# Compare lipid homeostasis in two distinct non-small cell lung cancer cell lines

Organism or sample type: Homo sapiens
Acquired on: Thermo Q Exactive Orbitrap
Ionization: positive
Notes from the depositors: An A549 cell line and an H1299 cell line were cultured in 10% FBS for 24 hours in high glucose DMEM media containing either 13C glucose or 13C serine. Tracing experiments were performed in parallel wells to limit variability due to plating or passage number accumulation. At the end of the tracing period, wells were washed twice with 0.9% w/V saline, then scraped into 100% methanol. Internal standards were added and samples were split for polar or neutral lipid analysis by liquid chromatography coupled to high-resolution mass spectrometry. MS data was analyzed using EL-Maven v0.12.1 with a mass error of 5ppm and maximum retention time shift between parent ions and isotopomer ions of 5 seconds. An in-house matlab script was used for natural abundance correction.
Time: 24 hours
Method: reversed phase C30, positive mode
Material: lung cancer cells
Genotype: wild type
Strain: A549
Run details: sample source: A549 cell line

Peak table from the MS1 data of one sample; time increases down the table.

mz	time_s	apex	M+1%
382.316	1078	2.1e5	-
660.603	1078	1.8e5	-
714.686	1079	5.4e5	-
209.201	1079	5.0e5	-
711.565	1079	5.0e5	-
759.678	1079	3.5e5	-
500.277	1079	2.9e5	-
672.612	1079	2.7e5	-
371.204	1079	2.6e5	-
656.560	1079	2.3e5	-
792.553	1080	9.7e5	-
825.610	1080	5.3e5	-
625.588	1080	4.8e5	-
781.617	1080	4.4e5	57
779.583	1080	4.1e5	53
962.895	1080	2.8e5	-
521.504	1080	1.9e5	-
745.661	1080	9.6e5	-
795.564	1080	9.5e5	-
879.653	1080	9.1e5	44
895.647	1080	7.9e5	58
704.522	1080	7.7e5	44
727.711	1080	5.0e5	-
794.561	1080	4.2e5	-
629.550	1080	3.6e5	64
632.560	1080	3.2e5	-
386.341	1080	2.7e5	-
397.423	1080	2.6e5	-
697.577	1080	2.6e5	-
298.274	1080	2.5e5	-
1012.937	1080	2.4e5	-
786.630	1080	2.4e5	-
371.054	1080	2.3e5	-
407.283	1081	8.1e5	-
822.600	1081	6.7e5	-
711.717	1081	6.6e5	-
795.708	1081	4.4e5	44
679.671	1081	4.3e5	-
762.700	1081	3.5e5	-
400.321	1081	3.2e5	-
